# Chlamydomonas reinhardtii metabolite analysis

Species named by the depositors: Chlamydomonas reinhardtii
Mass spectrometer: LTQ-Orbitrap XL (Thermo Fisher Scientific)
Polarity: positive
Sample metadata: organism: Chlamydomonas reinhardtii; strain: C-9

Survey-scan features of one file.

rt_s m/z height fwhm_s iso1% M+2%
1148 482.0034 4.0e4 31 - -
1148 719.2716 3.8e4 16 - -
1148 1123.6283 3.3e4 112 - -
1151 225.0158 1.1e5 77 - -
1151 348.0587 9.5e4 28 - -
1151 761.0793 8.9e4 30 27 -
1151 711.1283 6.0e4 33 - -
1151 511.9930 5.4e4 36 - -
1151 348.0894 5.0e4 25 - -
1151 549.9910 4.9e4 42 - -
1151 955.1636 4.9e4 28 - -
1151 1064.1786 4.5e4 22 36 -
1151 348.0539 3.9e4 25 - -
1151 617.9782 3.1e4 48 - -
1153 739.0973 1.7e5 28 20 -
1153 956.3439 1.0e5 36 52 18
1153 1042.1967 9.2e4 25 35 -
1153 386.0260 6.9e4 30 - -
1153 222.0117 6.8e4 39 - -
1153 674.0460 5.3e4 42 - -
1153 214.0255 4.2e4 30 - -
1153 437.2503 3.9e4 25 - -
1156 348.0792 1.1e5 36 - -
1156 408.0079 7.4e4 30 - -
1156 995.4392 6.7e4 33 22 -
1156 1006.4300 4.2e4 39 66 -
1156 414.0158 3.6e4 36 - -
1156 829.0668 3.4e4 28 - -
1156 264.1189 3.4e4 46 - -
1156 497.7154 3.3e4 36 35 -
1159 682.1269 9.9e4 19 19 -
1159 348.0623 8.3e4 14 - -
1159 733.2872 6.9e4 16 - -
1159 348.0907 5.1e4 14 - -
1159 348.0472 4.6e4 27 - -
1159 755.2695 4.5e4 16 - -
1161 175.0712 1.3e5 14 - -
1161 377.4763 1.3e5 67 - -
1161 357.0456 1.2e5 25 - -
1161 173.0557 6.1e4 17 - -
1161 453.1115 4.2e4 14 - -
1161 234.9978 4.1e4 28 - -
1164 348.0838 8.3e4 36 - -
1164 237.0457 5.0e4 19 - -
1164 512.1960 3.5e4 47 51 -
1164 704.1088 3.5e4 25 - -
1164 425.0331 3.1e4 28 - -
1170 335.0735 1.7e5 14 - -
1170 377.1418 1.7e5 67 - -
1170 810.8873 3.8e4 44 - -
1173 565.2094 1.9e5 38 63 -
1173 357.0555 8.2e4 14 - -
1173 362.1305 6.2e4 17 - -
1173 549.1105 4.7e4 23 - -
1173 248.0876 3.6e4 21 - -
1173 246.0113 3.5e4 27 - -
1173 377.8111 3.4e4 77 - -
1176 224.0294 1.2e5 21 - -
1176 359.2105 6.3e4 29 30 -
1176 831.2904 5.4e4 24 39 -
1176 201.1471 4.5e4 57 - -
1176 490.2582 3.6e4 47 - -
1176 379.1709 3.4e4 21 - -
1185 282.1182 4.6e4 16 - -
1188 1047.8109 1.4e5 45 26 -
1188 332.1451 1.3e5 22 12 -
1188 1048.5623 5.1e4 48 - -
1188 298.0967 4.5e4 28 - -
1188 219.0724 3.6e4 45 - -
1188 779.8855 3.4e4 26 89 -
1191 261.1193 9.5e4 23 - -
1191 612.0738 3.9e4 19 - -
1191 299.0818 3.3e4 23 - -
1191 755.2694 3.3e4 13 - -
1195 1047.5603 1.3e5 48 107 -
1195 403.2443 5.9e4 29 47 -
1195 235.1858 5.9e4 68 - -
1195 1047.3090 5.8e4 55 - -
1195 444.2726 4.3e4 26 52 -
1195 363.0790 4.0e4 19 - -
1195 291.1298 3.8e4 32 - -
1198 322.8143 1.8e5 39 53 -
1198 346.0409 1.3e5 25 - -
1198 810.3816 4.4e4 132 - -
1198 973.9950 3.7e4 29 108 -
1201 483.7180 1.0e5 45 49 -
1201 1048.3118 8.3e4 45 - -
1201 294.1182 6.2e4 16 - -
1201 368.0228 3.2e4 25 - -
1204 362.9262 7.6e4 56 - -
1207 703.2268 7.4e4 16 - -
1207 204.1016 4.2e4 16 - -
1207 681.2449 3.6e4 19 - -
1207 302.2186 3.5e4 36 - -
1207 635.3089 3.3e4 26 77 -
1211 362.0859 1.1e5 29 - -
1211 1361.2611 7.4e4 70 - -
1211 215.6548 5.2e4 36 - -
1211 235.1873 4.7e4 19 - -
1214 852.2396 1.1e5 32 27 -
